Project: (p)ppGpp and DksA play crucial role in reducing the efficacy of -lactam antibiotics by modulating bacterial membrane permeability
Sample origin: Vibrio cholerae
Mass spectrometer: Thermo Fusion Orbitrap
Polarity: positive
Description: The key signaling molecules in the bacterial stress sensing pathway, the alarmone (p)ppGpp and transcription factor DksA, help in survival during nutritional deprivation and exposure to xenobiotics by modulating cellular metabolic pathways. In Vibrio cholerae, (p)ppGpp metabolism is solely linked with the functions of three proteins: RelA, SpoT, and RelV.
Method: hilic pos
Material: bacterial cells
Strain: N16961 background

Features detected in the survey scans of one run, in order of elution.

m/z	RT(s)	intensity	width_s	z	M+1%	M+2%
248.222	146	9.5e3	11	-	-	-
193.108	146	8.8e3	7	-	-	-
320.243	146	8.5e3	23	-	-	-
172.851	146	7.6e3	9	-	-	-
280.163	146	7.5e3	32	-	-	-
98.060	146	7.3e3	16	-	-	-
376.259	147	5.5e4	9	-	-	-
342.239	147	4.8e4	23	-	-	-
218.175	147	4.8e4	18	-	-	-
334.693	147	4.7e4	32	-	-	-
414.215	147	4.4e4	5	-	-	-
434.313	147	4.1e4	7	-	-	-
330.337	147	4.0e4	21	-	-	-
186.828	147	3.5e4	12	-	-	-
242.284	147	3.1e4	14	-	-	-
195.113	147	2.7e4	9	-	-	-
322.714	147	2.7e4	12	-	-	-
439.995	147	2.7e4	24	-	-	-
318.720	147	2.4e4	12	-	-	-
475.954	147	2.3e4	23	-	-	-
138.055	147	2.3e4	7	-	-	-
312.326	147	2.2e4	12	-	-	-
124.056	147	2.0e4	7	-	-	-
392.652	147	1.4e4	14	-	-	-
137.133	147	1.3e4	118	-	-	-
477.951	147	1.3e4	23	-	-	-
454.605	147	1.2e4	28	-	-	-
98.919	147	1.2e4	42	-	-	-
480.281	147	1.0e4	32	-	-	-
134.063	147	9.4e3	136	-	-	-
100.076	147	9.2e3	198	-	-	-
131.082	147	8.0e3	35	-	-	-
306.243	147	7.6e3	30	-	-	-
295.165	147	7.2e3	9	-	-	-
336.691	149	7.4e4	32	-	-	-
262.758	149	6.6e4	33	-	-	-
260.761	149	5.9e4	33	-	-	-
430.898	149	5.2e4	23	1	15	-
244.264	149	4.1e4	10	-	-	-
338.688	149	4.0e4	33	-	-	-
264.755	149	3.8e4	30	-	-	-
246.784	149	3.7e4	33	-	-	-
366.064	149	3.4e4	24	-	-	-
470.579	149	3.2e4	10	-	-	-
259.129	149	2.5e4	16	-	-	-
486.553	149	2.3e4	30	-	-	-
484.556	149	2.1e4	30	-	-	-
239.103	149	1.8e4	12	-	-	-
580.760	149	1.7e4	21	-	-	-
472.576	149	1.6e4	28	-	-	-
340.685	149	1.5e4	44	-	-	-
582.758	149	1.5e4	21	-	-	-
384.820	149	1.4e4	17	-	-	-
578.763	149	1.4e4	21	-	-	-
452.608	149	1.3e4	28	-	-	-
466.585	149	1.3e4	30	-	-	-
490.854	149	1.2e4	19	-	-	-
354.285	149	1.2e4	88	-	-	-
818.359	149	1.0e4	24	-	-	-
585.863	149	1.0e4	19	-	-	-
159.113	149	9.0e3	19	-	-	-
207.159	149	7.7e3	21	-	-	-
365.069	151	6.4e4	24	1	10	-
348.092	151	4.2e4	23	-	-	-
110.035	151	3.0e4	16	-	-	-
297.085	151	2.8e4	10	-	-	-
500.104	151	2.8e4	17	-	-	-
414.924	151	2.2e4	21	-	-	-
416.921	151	2.1e4	21	-	-	-
273.097	151	1.8e4	7	-	-	-
592.794	151	1.7e4	16	-	-	-
402.021	151	1.7e4	23	-	-	-
506.828	151	1.5e4	21	-	-	-
504.830	151	1.5e4	21	-	-	-
462.900	151	1.4e4	14	-	-	-
647.969	151	1.3e4	14	-	-	-
689.168	151	1.3e4	16	-	-	-
594.791	151	1.1e4	14	-	-	-
154.072	151	1.1e4	14	-	-	-
147.076	151	9.7e3	12	-	-	-
484.130	151	8.0e3	14	-	-	-
174.866	151	6.8e3	16	-	-	-
235.190	151	6.1e3	12	-	-	-
340.991	153	8.2e4	19	-	-	-
196.984	153	7.9e4	17	-	-	-
138.066	153	7.7e4	134	-	-	-
181.028	153	5.5e4	44	-	-	-
458.905	153	4.2e4	16	-	-	-
460.903	153	3.2e4	16	-	-	-
272.186	153	3.0e4	12	-	-	-
157.122	153	2.6e4	360	-	-	-
322.867	153	2.6e4	17	-	-	-
640.869	153	2.4e4	16	-	-	-
380.826	153	2.4e4	17	-	-	-
274.081	153	2.2e4	14	-	-	-
434.893	153	1.8e4	19	-	-	-
644.864	153	1.4e4	16	-	-	-
422.024	153	1.3e4	24	-	-	-
660.990	153	1.3e4	16	-	-	-
387.260	153	1.2e4	21	-	-	-
505.183	153	1.2e4	146	-	-	-
649.967	153	1.2e4	16	-	-	-
110.071	153	1.1e4	17	-	-	-
626.892	153	1.1e4	14	-	-	-
139.148	153	9.9e3	24	-	-	-
177.997	153	9.9e3	14	-	-	-
624.895	153	9.4e3	14	-	-	-
448.254	153	9.1e3	16	-	-	-
343.242	153	8.2e3	14	-	-	-
146.081	153	7.1e3	37	-	-	-
137.066	154	8.0e4	10	-	-	-
286.311	154	7.4e4	10	1	23	-
477.006	154	4.7e4	7	-	-	-
306.869	154	4.3e4	9	-	-	-
119.035	154	4.0e4	17	-	-	-
676.965	154	3.7e4	19	-	-	-
222.977	154	3.2e4	7	-	-	-
324.864	154	2.3e4	17	-	-	-
271.075	154	2.2e4	12	-	-	-
601.035	154	2.0e4	14	-	-	-
551.250	154	1.6e4	17	-	-	-
360.961	154	1.2e4	16	-	-	-
290.895	154	1.2e4	7	-	-	-
534.291	154	1.1e4	23	-	-	-
305.015	154	1.1e4	16	-	-	-
175.023	154	9.6e3	12	-	-	-
81.045	154	8.4e3	194	-	-	-
445.120	154	7.7e3	39	-	-	-
302.305	156	9.5e4	14	1	17	-
295.066	156	8.0e4	17	1	15	-
444.929	156	3.2e4	14	-	-	-
342.989	156	2.7e4	19	-	-	-
658.994	156	2.5e4	16	-	-	-
137.140	156	2.3e4	12	-	-	-
258.170	156	2.0e4	28	-	-	-
199.108	156	2.0e4	21	-	-	-
400.794	156	1.4e4	16	-	-	-
402.127	156	1.4e4	14	-	-	-
675.971	156	1.3e4	16	-	-	-
422.349	156	1.3e4	7	-	-	-
222.020	156	1.2e4	14	-	-	-
603.032	156	1.1e4	10	-	-	-
499.338	156	1.1e4	9	-	-	-
325.102	156	9.8e3	26	-	-	-
118.123	156	9.8e3	99	-	-	-
314.217	156	9.3e3	14	-	-	-
759.223	156	8.0e3	21	-	-	-
136.038	156	8.0e3	14	-	-	-
199.001	156	7.5e3	37	-	-	-
334.303	156	7.3e3	42	-	-	-
283.225	156	6.8e3	37	-	-	-
326.862	156	6.8e3	7	-	-	-
268.145	156	6.5e3	18	-	-	-
309.247	156	6.4e3	14	-	-	-
175.999	158	9.0e4	16	-	-	-
137.026	158	3.8e4	16	-	-	-
398.797	158	3.0e4	19	-	-	-
146.027	158	1.8e4	16	-	-	-
468.272	158	1.6e4	23	-	-	-
184.064	158	1.4e4	17	-	-	-
188.092	158	1.4e4	12	-	-	-
514.986	158	1.3e4	16	-	-	-
396.919	158	1.3e4	17	-	-	-
174.973	158	1.2e4	17	-	-	-
587.861	158	1.2e4	23	-	-	-
678.962	158	1.2e4	12	-	-	-
337.314	158	1.1e4	23	-	-	-
365.062	158	1.1e4	19	-	-	-
530.688	158	1.1e4	17	-	-	-
282.222	158	1.1e4	204	-	-	-
312.038	158	1.1e4	16	-	-	-
250.105	158	1.0e4	16	-	-	-
341.995	158	8.6e3	17	-	-	-
151.097	158	8.6e3	63	-	-	-
436.254	158	8.2e3	79	-	-	-
359.984	158	8.2e3	109	-	-	-
508.825	158	8.1e3	17	-	-	-
184.145	158	8.1e3	44	-	-	-
656.690	158	6.8e3	19	-	-	-
175.137	158	6.5e3	9	-	-	-
716.799	158	6.2e3	7	-	-	-
160.025	158	6.0e3	10	-	-	-
437.998	160	5.4e4	24	1	16	-
442.931	160	3.8e4	16	-	-	-
136.621	160	3.8e4	9	3	15	-
137.473	160	3.7e4	10	-	-	-
642.866	160	3.4e4	16	-	-	-
166.951	160	2.8e4	9	-	-	-
191.049	160	2.6e4	7	-	-	-
382.823	160	2.5e4	19	-	-	-
114.066	160	2.5e4	21	-	-	-
305.269	160	2.2e4	42	-	-	-
266.941	160	1.6e4	16	-	-	-
269.274	160	1.4e4	16	-	-	-
566.936	160	1.4e4	14	-	-	-
283.115	160	1.1e4	18	-	-	-
226.048	160	1.1e4	10	-	-	-
203.223	160	1.0e4	19	-	-	-
538.060	160	9.6e3	9	-	-	-
175.031	160	8.4e3	9	-	-	-
112.076	160	8.1e3	30	-	-	-
366.849	160	7.8e3	12	-	-	-
293.047	161	5.3e4	21	-	-	-
674.967	161	4.5e4	19	-	-	-
427.088	161	4.0e4	9	-	-	-
331.125	161	4.0e4	9	-	-	-
396.799	161	2.3e4	19	-	-	-
394.921	161	2.2e4	21	-	-	-
327.107	161	1.9e4	26	-	-	-
511.931	161	1.1e4	24	-	-	-
682.308	161	1.0e4	18	-	-	-
488.857	161	1.0e4	21	-	-	-
452.880	161	9.8e3	21	-	-	-
593.206	161	9.6e3	14	-	-	-
252.181	161	9.5e3	160	-	-	-
405.139	161	9.2e3	14	-	-	-
546.662	161	8.8e3	19	-	-	-
378.947	161	7.8e3	21	-	-	-
566.784	161	7.4e3	9	-	-	-
246.206	163	6.0e4	16	-	-	-
140.002	163	5.8e4	46	-	-	-
327.094	163	4.8e4	9	-	-	-
432.895	163	4.6e4	23	-	-	-
320.989	163	2.6e4	17	-	-	-
364.982	163	1.9e4	16	-	-	-
165.051	163	1.9e4	44	-	-	-
176.038	163	1.5e4	11	-	-	-
204.028	163	1.3e4	28	-	-	-
292.046	163	9.9e3	18	-	-	-
513.928	163	9.5e3	21	-	-	-
187.126	163	9.3e3	196	-	-	-
411.114	163	9.2e3	7	-	-	-
322.259	163	9.1e3	39	-	-	-
616.151	163	8.8e3	9	-	-	-
562.789	163	7.5e3	7	-	-	-
373.245	165	2.2e4	11	-	-	-
223.108	165	1.6e4	11	-	-	-
564.786	165	1.0e4	21	-	-	-
324.711	165	9.9e3	14	-	-	-
654.693	165	8.7e3	10	-	-	-
366.979	165	8.0e3	14	-	-	-
267.847	165	7.5e3	14	-	-	-
311.146	167	7.4e4	16	-	-	-
266.088	167	5.8e4	21	1	10	-
394.318	167	3.8e4	7	3	68	-
468.582	167	2.7e4	32	-	-	-
403.255	167	2.6e4	12	-	-	-
370.174	167	1.5e4	24	-	-	-
268.158	167	1.4e4	14	-	-	-
158.012	167	1.4e4	42	-	-	-
329.005	167	1.0e4	23	-	-	-
427.292	167	1.0e4	23	-	-	-
306.264	167	7.0e3	16	-	-	-
558.489	167	5.9e3	12	-	-	-
137.107	168	2.1e4	23	-	-	-
228.269	168	1.9e4	11	-	-	-
287.780	168	1.7e4	14	-	-	-
276.069	168	1.7e4	23	-	-	-
280.097	168	1.0e4	90	-	-	-
215.125	168	1.0e4	33	-	-	-
482.559	168	9.2e3	12	-	-	-
265.104	168	9.0e3	18	-	-	-
268.361	168	8.3e3	16	-	-	-
365.707	168	7.9e3	7	-	-	-
247.210	168	7.3e3	12	-	-	-
200.023	168	7.2e3	7	-	-	-
442.257	168	6.7e3	9	-	-	-
156.984	168	5.9e3	21	-	-	-
166.072	170	8.1e4	18	1	7	-
292.052	170	7.3e4	18	-	-	-
205.047	170	5.4e4	11	-	-	-
520.190	170	5.1e4	11	1	26	-
326.148	170	4.4e4	9	-	-	-
275.075	170	3.9e4	18	-	-	-
320.717	170	3.5e4	35	-	-	-
253.093	170	3.2e4	19	-	-	-
410.623	170	2.8e4	18	-	-	-
412.621	170	2.5e4	11	-	-	-
396.647	170	2.0e4	12	-	-	-
164.057	170	1.9e4	16	-	-	-
284.099	170	1.8e4	19	-	-	-
364.104	170	1.6e4	5	-	-	-
267.134	170	1.6e4	7	-	-	-
408.626	170	1.6e4	18	-	-	-
488.551	170	1.4e4	28	-	-	-
126.066	170	1.4e4	19	-	-	-
414.618	170	1.2e4	25	-	-	-
268.049	170	1.2e4	19	-	-	-
542.515	170	1.1e4	9	-	-	-
544.512	170	1.1e4	30	-	-	-
618.444	170	1.1e4	14	-	-	-
560.486	170	1.1e4	40	-	-	-
134.027	170	9.5e3	12	-	-	-
398.644	170	9.4e3	28	-	-	-
511.575	170	7.4e3	7	-	-	-
836.646	170	7.2e3	16	-	-	-
528.538	170	7.1e3	9	-	-	-
349.008	170	6.6e3	16	-	-	-
172.851	170	6.3e3	23	-	-	-
456.602	170	6.2e3	12	-	-	-
421.669	170	6.2e3	7	-	-	-
123.092	170	6.1e3	16	-	-	-
691.510	170	5.9e3	14	-	-	-
543.205	172	7.3e4	7	-	-	-
189.073	172	5.1e4	11	-	-	-
859.572	172	1.0e4	16	-	-	-
815.717	172	1.0e4	16	-	-	-
819.711	172	9.2e3	19	-	-	-
857.574	172	7.3e3	14	-	-	-
777.852	172	6.0e3	18	-	-	-
533.380	174	3.8e4	9	-	-	-
528.194	174	1.4e4	7	-	-	-
631.776	174	1.2e4	7	-	-	-
709.703	174	9.5e3	7	-	-	-
84.081	174	9.5e3	18	-	-	-
665.076	175	7.2e4	7	-	-	-
318.202	175	7.0e4	12	1	15	-
409.978	175	5.9e4	9	-	-	-
168.066	175	5.0e4	9	-	-	-
144.066	175	4.6e4	9	-	-	-
485.908	175	3.4e4	9	-	-	-
483.911	175	3.3e4	11	-	-	-
320.145	175	3.3e4	11	-	-	-
575.815	175	2.7e4	11	-	-	-
411.976	175	2.7e4	9	-	-	-
566.149	175	2.5e4	7	-	-	-
418.218	175	2.5e4	11	-	-	-
452.971	175	2.3e4	9	-	-	-
649.747	175	1.6e4	9	-	-	-
126.055	175	1.5e4	7	-	-	-
394.004	175	1.3e4	7	-	-	-
436.997	175	1.3e4	7	-	-	-
633.773	175	1.2e4	9	-	-	-
707.705	175	1.2e4	7	-	-	-
320.072	175	1.1e4	7	-	-	-
356.158	175	1.0e4	12	-	-	-
284.053	175	1.0e4	7	-	-	-
411.162	175	9.7e3	7	-	-	-
723.680	175	9.6e3	7	-	-	-
499.885	177	5.5e4	9	-	-	-
501.882	177	4.6e4	11	-	-	-
559.840	177	2.6e4	11	-	-	-
573.817	177	2.3e4	9	-	-	-
503.879	177	1.9e4	9	-	-	-
557.843	177	1.9e4	9	-	-	-
577.812	177	1.6e4	9	-	-	-
651.745	177	1.5e4	7	-	-	-
526.904	177	1.4e4	9	-	-	-
335.158	177	1.4e4	7	-	-	-
385.343	177	1.3e4	9	-	-	-
328.223	179	6.2e4	18	1	19	-
143.118	179	3.7e4	18	-	-	-
244.264	179	3.5e4	11	-	-	-
294.145	179	3.2e4	7	-	-	-
162.058	179	2.3e4	7	-	-	-
358.228	179	1.7e4	9	-	-	-
379.198	179	1.4e4	16	-	-	-
211.144	179	1.4e4	7	-	-	-
318.191	179	1.3e4	46	-	-	-
115.123	179	7.8e3	11	-	-	-
392.218	181	3.5e4	12	-	-	-
397.185	181	3.0e4	7	-	-	-
286.069	181	2.8e4	9	-	-	-
171.028	181	1.9e4	16	-	-	-
364.136	181	1.6e4	7	-	-	-
433.266	181	1.6e4	9	-	-	-
324.025	181	1.5e4	7	-	-	-
798.781	181	1.2e4	16	-	-	-
366.179	181	1.1e4	12	-	-	-
437.642	181	1.0e4	21	-	-	-
861.570	181	1.0e4	18	-	-	-
248.089	181	1.0e4	7	-	-	-
840.640	181	9.9e3	18	-	-	-
452.608	181	9.7e3	7	-	-	-
345.738	181	9.6e3	25	-	-	-
817.714	181	9.5e3	23	-	-	-
838.643	181	9.4e3	19	-	-	-
773.858	181	8.0e3	18	-	-	-
845.595	181	6.4e3	14	-	-	-
336.070	183	4.6e4	23	-	-	-
443.286	183	2.3e4	14	-	-	-
114.055	183	1.6e4	19	-	-	-
361.981	183	1.3e4	7	-	-	-
347.736	183	1.2e4	21	-	-	-
291.228	183	1.1e4	14	-	-	-
796.785	183	1.1e4	11	-	-	-
215.845	183	9.6e3	42	-	-	-
463.255	183	9.4e3	7	-	-	-
112.064	183	8.0e3	12	-	-	-
271.806	183	7.6e3	21	-	-	-
556.275	183	7.5e3	60	-	-	-
235.190	183	6.3e3	18	-	-	-
304.187	184	8.3e4	9	-	-	-
389.239	184	5.1e4	9	-	-	-
187.962	184	2.3e4	18	-	-	-
342.143	184	1.6e4	11	-	-	-
127.073	184	1.3e4	16	-	-	-
324.156	184	1.2e4	9	-	-	-
165.114	184	1.0e4	18	-	-	-
538.360	184	6.6e3	23	-	-	-
